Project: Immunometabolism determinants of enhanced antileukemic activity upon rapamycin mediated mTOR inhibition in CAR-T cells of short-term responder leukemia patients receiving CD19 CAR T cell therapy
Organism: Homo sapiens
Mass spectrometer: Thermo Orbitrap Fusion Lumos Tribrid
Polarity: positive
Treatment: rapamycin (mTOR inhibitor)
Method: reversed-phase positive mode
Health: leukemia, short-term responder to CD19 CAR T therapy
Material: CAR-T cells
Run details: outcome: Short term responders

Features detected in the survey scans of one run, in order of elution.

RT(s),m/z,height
918,430.3162,4.6e5
918,419.3521,4.4e5
918,337.2026,6.2e5
918,286.2016,5.6e5
918,319.1945,5.4e5
918,456.2806,5.2e5
918,400.2328,5.0e5
918,349.2007,4.5e5
919,367.3206,1.1e6
919,456.4048,7.7e5
919,171.1492,5.6e5
919,393.2302,5.1e5
919,118.0862,5.1e5
919,472.3630,4.6e5
920,659.2874,1.8e6
920,581.2431,1.2e6
920,393.3365,9.6e5
920,442.3895,5.3e5
920,265.2162,5.0e5
920,478.2646,5.0e5
920,179.1431,4.9e5
920,411.3470,1.4e6
920,375.3259,8.4e5
920,470.3839,7.2e5
920,407.3521,6.8e5
920,488.3221,6.7e5
920,339.2168,6.3e5
920,411.2382,5.8e5
920,372.2379,5.7e5
920,541.2991,5.5e5
920,446.2387,5.3e5
920,328.2118,5.2e5
920,745.5587,5.0e5
920,401.1782,4.4e5
921,159.1168,9.2e5
921,327.1420,5.4e5
922,242.2480,9.2e5
922,283.1751,7.5e5
922,510.4361,7.5e5
922,354.2851,5.8e5
922,363.2195,5.0e5
922,287.1488,5.0e5
922,329.1956,8.9e5
922,286.1650,6.8e5
922,487.3605,6.8e5
922,435.3472,6.1e5
922,393.2655,5.5e5
922,377.3053,5.3e5
922,339.1418,5.1e5
923,239.1491,1.0e6
923,355.2832,8.3e5
923,377.2358,5.1e5
923,409.3679,7.2e5
923,425.2535,7.2e5
923,467.3018,5.8e5
923,153.0546,5.3e5
923,496.3119,5.0e5
923,371.2063,4.9e5
924,377.3261,1.4e6
924,443.3344,1.2e6
924,466.4102,1.1e6
924,399.3084,7.1e5
924,378.3577,6.3e5
924,421.3526,5.4e5
924,400.2691,5.1e5
924,151.0965,4.9e5
924,233.1538,4.0e5
924,111.5218,1.1e6
924,422.3843,1.1e6
924,596.1378,9.3e5
924,215.1277,7.6e5
924,137.1325,7.6e5
924,464.2488,7.1e5
924,498.4157,6.3e5
924,423.2756,6.1e5
924,145.9792,5.9e5
924,426.2341,5.0e5
924,111.0440,4.6e5
924,536.3069,4.6e5
925,122.1014,1.6e6
925,313.2739,1.3e6
925,422.3480,1.3e6
925,299.0620,1.1e6
925,429.0889,8.8e5
925,356.0705,8.0e5
925,138.9953,6.8e5
925,468.2803,5.9e5
925,383.1677,5.2e5
925,461.3613,4.8e5
926,595.1373,1.4e6
926,613.1475,7.9e5
926,248.0590,6.9e5
926,514.4101,6.7e5
926,281.0511,6.5e5
926,272.1856,5.9e5
926,366.2121,5.8e5
926,159.9691,5.1e5
926,452.2858,4.8e5
926,1074.3044,1.1e6
926,342.3002,5.4e5
926,322.0779,4.4e5
927,163.1117,1.1e6
927,357.0670,6.1e5
927,339.1417,7.0e5
927,437.3628,6.5e5
927,399.2377,6.0e5
927,100.0138,5.9e5
927,377.2360,5.5e5
927,419.3523,5.4e5
927,586.4681,5.3e5
928,207.0175,6.6e5
928,597.1359,4.3e5
929,139.1117,1.6e6
929,315.2530,1.5e6
929,472.3996,9.3e5
929,512.4316,7.2e5
929,185.1173,6.0e5
929,284.9108,5.1e5
929,169.1223,4.8e5
929,526.4109,4.3e5
929,500.4309,1.2e6
929,109.1011,9.1e5
929,403.3189,7.0e5
929,469.2412,5.6e5
929,158.1539,4.7e5
930,454.3894,6.6e5
930,217.1048,6.3e5
930,881.2790,4.6e5
930,878.2817,1.2e6
930,632.1728,1.1e6
930,444.2592,5.9e5
930,815.2134,5.8e5
930,456.2803,5.6e5
931,124.0838,1.3e6
931,175.1118,9.0e5
931,127.0753,8.2e5
931,225.1487,8.2e5
931,157.0859,8.0e5
931,512.3063,7.6e5
931,143.9590,7.3e5
931,372.2381,7.2e5
931,420.2236,6.3e5
931,153.1274,4.8e5
931,177.0910,4.7e5
934,101.0597,7.1e5
934,337.2031,6.0e5
934,265.2162,6.0e5
934,477.3940,5.8e5
934,557.2935,5.0e5
935,760.5823,1.3e6
935,506.2958,9.9e5
935,508.3115,7.0e5
935,299.1855,6.5e5
935,423.2758,5.5e5
935,368.2275,4.5e5
935,478.2647,6.9e5
935,388.2544,5.7e5
935,180.1020,5.2e5
935,358.2591,4.7e5
936,239.1643,1.1e6
936,346.1859,9.4e5
936,386.2537,9.0e5
936,532.3118,6.8e5
936,443.2633,5.1e5
936,538.3219,4.7e5
936,414.2488,4.3e5
936,716.5520,1.7e6
936,418.2438,1.5e6
936,227.1280,1.4e6
936,462.2700,1.2e6
936,125.0960,1.1e6
936,207.1379,8.0e5
936,1075.3039,7.8e5
936,339.2165,6.4e5
936,794.5689,6.2e5
936,488.3220,6.2e5
936,1149.3248,6.0e5
936,248.1703,5.8e5
936,488.2858,5.8e5
936,540.4986,5.8e5
936,203.2199,5.5e5
936,343.2113,5.3e5
936,517.3867,5.2e5
936,165.1273,4.8e5
937,165.0910,1.6e6
937,341.1955,1.5e6
937,316.2120,1.3e6
937,195.1015,9.7e5
937,209.1536,8.4e5
937,161.0961,7.1e5
937,405.2668,6.8e5
937,265.1800,6.3e5
937,374.2901,5.5e5
937,518.2966,5.4e5
937,390.2851,5.3e5
937,522.2909,5.3e5
937,758.5693,4.5e5
937,209.1172,1.7e6
937,211.1329,1.5e6
937,125.0596,1.4e6
